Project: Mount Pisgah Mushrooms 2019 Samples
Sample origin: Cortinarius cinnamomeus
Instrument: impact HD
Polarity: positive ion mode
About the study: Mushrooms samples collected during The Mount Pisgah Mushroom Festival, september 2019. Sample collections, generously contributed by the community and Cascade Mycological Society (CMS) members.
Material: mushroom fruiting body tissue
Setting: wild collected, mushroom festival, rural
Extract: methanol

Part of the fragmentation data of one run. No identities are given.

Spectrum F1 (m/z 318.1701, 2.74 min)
# mass/charge,INTENSITY
205.0791,0.11
189.0547,0.09
188.0513,1.00
170.0395,0.04
159.0696,0.09
147.0407,0.04
146.0370,0.33
144.0572,0.08
132.0564,0.03
86.0668,0.31

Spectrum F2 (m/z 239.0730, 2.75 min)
# mass/charge,INTENSITY
239.0739,0.36
203.0139,0.14
185.0022,0.04
179.0113,0.04
159.0199,0.06
131.0634,0.05
129.0484,0.04
128.0454,1.00
121.0617,0.05
120.0548,0.24
100.0476,0.99
98.9468,0.03
84.0520,0.05
70.0330,0.12

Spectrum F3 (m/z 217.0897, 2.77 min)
# mass/charge,INTENSITY
217.0885,0.09
173.0605,0.47
156.0527,0.05
155.0483,1.00
129.0303,0.05
127.0502,0.22
119.0609,0.06
113.0331,0.24
111.0180,0.71
101.0314,0.19
99.0160,0.09
91.0249,0.09
88.9935,0.05
83.0192,0.53

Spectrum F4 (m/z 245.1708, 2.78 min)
# mass/charge,INTENSITY
203.0148,0.08
151.0906,0.06
147.0955,0.06
146.0948,0.68
129.0444,0.09
121.0739,0.07
119.0587,0.07
110.0434,0.16
105.0421,0.06
93.0413,0.07
87.0713,0.08
86.0661,1.00
84.0510,0.09
72.0490,0.75

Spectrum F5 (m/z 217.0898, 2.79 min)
# mass/charge,INTENSITY
217.0901,0.07
173.0603,0.44
156.0535,0.05
155.0478,1.00
137.0353,0.05
127.0506,0.21
118.0391,0.03
113.0335,0.20
111.0171,0.64
101.0321,0.17
99.0173,0.11
83.0191,0.46

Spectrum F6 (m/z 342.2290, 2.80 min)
# mass/charge,INTENSITY
325.0238,0.06
230.1413,0.08
229.1387,1.00
211.1274,0.06
199.1620,0.04
185.1448,0.06
183.1294,0.19
86.0667,0.29
70.0334,0.26

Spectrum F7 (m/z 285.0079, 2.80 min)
# mass/charge,INTENSITY
156.9923,0.06
155.9894,0.90
131.9891,0.03
129.9919,0.11
110.0332,0.07
109.0205,0.04
108.0173,1.00
93.0236,0.04
92.0206,0.70

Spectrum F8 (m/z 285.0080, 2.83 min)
# mass/charge,INTENSITY
157.9857,0.03
156.9913,0.03
155.9893,0.72
129.9920,0.10
110.0333,0.06
109.0199,0.06
108.0174,1.00
93.0242,0.04
92.0205,0.73

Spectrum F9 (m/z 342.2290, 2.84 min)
# mass/charge,INTENSITY
230.1404,0.08
229.1383,1.00
211.1263,0.05
199.1623,0.05
185.1450,0.06
183.1292,0.14
86.0668,0.34
70.0333,0.26

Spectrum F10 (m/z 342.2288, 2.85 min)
# mass/charge,INTENSITY
325.0224,0.04
231.1515,0.05
230.1403,0.09
229.1386,1.00
211.1268,0.04
185.1446,0.16
183.1298,0.15
183.0945,0.03
168.1542,0.04
132.0785,0.04
86.0667,0.52
72.0488,0.08
70.0333,0.30

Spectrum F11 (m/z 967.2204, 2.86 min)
# mass/charge,INTENSITY
492.1160,0.04
491.1151,0.16
473.1030,0.09
330.0588,0.12
329.0555,0.52
315.0392,0.08
313.0486,0.03
312.0477,0.17
311.0439,1.00
297.0273,0.18

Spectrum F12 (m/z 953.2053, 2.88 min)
# mass/charge,INTENSITY
477.0975,0.06
459.0869,0.09
316.0421,0.06
315.0389,0.32
298.0307,0.17
297.0272,1.00
